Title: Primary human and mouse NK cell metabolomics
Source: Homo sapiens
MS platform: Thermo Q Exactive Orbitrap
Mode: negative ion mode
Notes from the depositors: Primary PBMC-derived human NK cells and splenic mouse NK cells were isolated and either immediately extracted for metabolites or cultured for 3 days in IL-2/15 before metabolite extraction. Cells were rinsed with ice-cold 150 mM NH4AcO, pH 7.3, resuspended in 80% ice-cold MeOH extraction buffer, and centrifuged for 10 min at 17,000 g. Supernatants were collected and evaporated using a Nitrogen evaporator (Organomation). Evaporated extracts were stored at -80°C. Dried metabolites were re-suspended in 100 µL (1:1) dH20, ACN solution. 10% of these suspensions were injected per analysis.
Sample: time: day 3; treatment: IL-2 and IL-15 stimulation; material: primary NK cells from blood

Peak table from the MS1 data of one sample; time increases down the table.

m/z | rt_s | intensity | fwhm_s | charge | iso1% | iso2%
195.904 | 571 | 3.2e4 | 58 | - | - | -
109.940 | 571 | 1.9e4 | 86 | - | - | -
178.902 | 571 | 1.4e4 | 99 | - | - | -
280.872 | 571 | 1.2e4 | 31 | - | - | -
218.909 | 571 | 1.0e4 | 34 | - | - | -
304.900 | 571 | 9.4e3 | 20 | - | - | -
312.901 | 571 | 9.0e3 | 14 | - | - | -
99.018 | 571 | 8.7e3 | 34 | - | - | -
194.904 | 575 | 2.1e5 | 58 | - | - | -
112.936 | 575 | 4.9e4 | 14 | - | - | -
198.922 | 575 | 1.7e4 | 72 | - | - | -
216.933 | 575 | 1.3e4 | 20 | - | - | -
300.901 | 575 | 1.1e4 | 31 | - | - | -
203.054 | 578 | 2.6e4 | 24 | - | - | -
375.246 | 578 | 1.2e4 | 76 | - | - | -
384.031 | 581 | 7.1e4 | 14 | - | - | -
424.975 | 581 | 5.3e4 | 14 | - | - | -
323.027 | 581 | 4.2e4 | 17 | - | - | -
137.023 | 581 | 2.8e4 | 17 | - | - | -
274.871 | 581 | 1.6e4 | 13 | - | - | -
172.991 | 581 | 1.1e4 | 45 | - | - | -
140.985 | 581 | 1.1e4 | 48 | - | - | -
105.934 | 581 | 1.0e4 | 55 | - | - | -
545.965 | 585 | 2.0e5 | 13 | 1 | 26 | 14
625.931 | 585 | 1.8e5 | 17 | 1 | 28 | 17
264.472 | 585 | 1.6e5 | 13 | - | - | -
516.970 | 585 | 1.5e5 | 13 | - | - | -
647.911 | 585 | 1.5e5 | 17 | 1 | 31 | 17
346.054 | 585 | 1.2e5 | 24 | 1 | 11 | -
205.034 | 585 | 1.1e5 | 17 | - | - | -
480.998 | 585 | 1.1e5 | 17 | - | - | -
538.948 | 585 | 9.7e4 | 13 | - | - | -
571.917 | 585 | 8.5e4 | 17 | - | - | -
570.960 | 585 | 8.5e4 | 13 | - | - | -
587.936 | 585 | 7.9e4 | 13 | - | - | -
528.457 | 585 | 7.8e4 | 10 | - | - | -
543.931 | 585 | 7.8e4 | 17 | - | - | -
469.042 | 585 | 7.2e4 | 17 | - | - | -
304.059 | 585 | 7.2e4 | 13 | - | - | -
482.993 | 585 | 5.2e4 | 17 | - | - | -
565.913 | 585 | 4.7e4 | 17 | - | - | -
196.893 | 585 | 4.4e4 | 17 | - | - | -
723.907 | 585 | 4.0e4 | 13 | - | - | -
284.977 | 585 | 4.0e4 | 13 | - | - | -
669.894 | 585 | 3.9e4 | 17 | - | - | -
447.989 | 585 | 3.8e4 | 13 | - | - | -
561.943 | 585 | 3.6e4 | 13 | - | - | -
598.927 | 585 | 3.4e4 | 13 | - | - | -
745.890 | 585 | 3.4e4 | 13 | - | - | -
158.923 | 585 | 3.3e4 | 21 | - | - | -
272.087 | 585 | 3.2e4 | 13 | - | - | -
545.039 | 585 | 3.0e4 | 13 | - | - | -
663.891 | 585 | 2.8e4 | 17 | - | - | -
178.883 | 585 | 2.5e4 | 17 | - | - | -
314.878 | 585 | 2.5e4 | 17 | - | - | -
136.990 | 585 | 2.3e4 | 51 | - | - | -
312.462 | 585 | 2.2e4 | 17 | - | - | -
739.045 | 585 | 2.0e4 | 14 | - | - | -
767.871 | 585 | 2.0e4 | 17 | - | - | -
567.933 | 585 | 1.9e4 | 17 | - | - | -
587.896 | 585 | 1.9e4 | 14 | - | - | -
465.999 | 585 | 1.7e4 | 14 | - | - | -
611.911 | 585 | 1.7e4 | 17 | - | - | -
573.917 | 585 | 1.3e4 | 14 | - | - | -
107.035 | 585 | 1.2e4 | 48 | - | - | -
110.938 | 585 | 1.1e4 | 79 | - | - | -
171.999 | 585 | 9.9e3 | 38 | - | - | -
368.057 | 588 | 2.0e5 | 14 | - | - | -
353.071 | 588 | 1.7e5 | 24 | 1 | 13 | -
229.997 | 588 | 2.9e4 | 65 | - | - | -
198.998 | 588 | 2.9e4 | 471 | - | - | -
567.020 | 588 | 2.7e4 | 13 | - | - | -
114.934 | 588 | 1.4e4 | 38 | - | - | -
100.002 | 588 | 9.0e3 | 42 | - | - | -
314.964 | 591 | 5.5e4 | 45 | - | - | -
313.967 | 591 | 1.3e4 | 38 | - | - | -
338.885 | 591 | 1.2e4 | 58 | - | - | -
155.070 | 591 | 9.7e3 | 86 | - | - | -
149.007 | 595 | 3.4e4 | 14 | - | - | -
140.976 | 595 | 2.4e4 | 34 | - | - | -
262.906 | 595 | 1.3e4 | 28 | - | - | -
278.889 | 595 | 9.8e3 | 18 | - | - | -
304.900 | 595 | 9.6e3 | 18 | - | - | -
271.227 | 595 | 7.8e3 | 25 | - | - | -
219.561 | 599 | 1.8e5 | 14 | - | - | -
307.150 | 599 | 9.2e4 | 25 | 1 | 11 | -
462.112 | 599 | 6.1e4 | 14 | - | - | -
168.980 | 599 | 5.5e4 | 18 | - | - | -
272.882 | 599 | 3.9e4 | 62 | 1 | 21 | -
173.007 | 599 | 2.6e4 | 58 | - | - | -
294.902 | 599 | 1.8e4 | 28 | - | - | -
436.960 | 599 | 1.5e4 | 14 | - | - | -
243.086 | 599 | 1.4e4 | 14 | - | - | -
250.946 | 599 | 1.2e4 | 28 | - | - | -
254.874 | 599 | 1.1e4 | 21 | - | - | -
280.872 | 599 | 1.1e4 | 25 | - | - | -
155.945 | 599 | 1.1e4 | 18 | - | - | -
239.100 | 599 | 1.1e4 | 18 | - | - | -
217.118 | 599 | 1.0e4 | 21 | - | - | -
220.917 | 599 | 9.6e3 | 18 | - | - | -
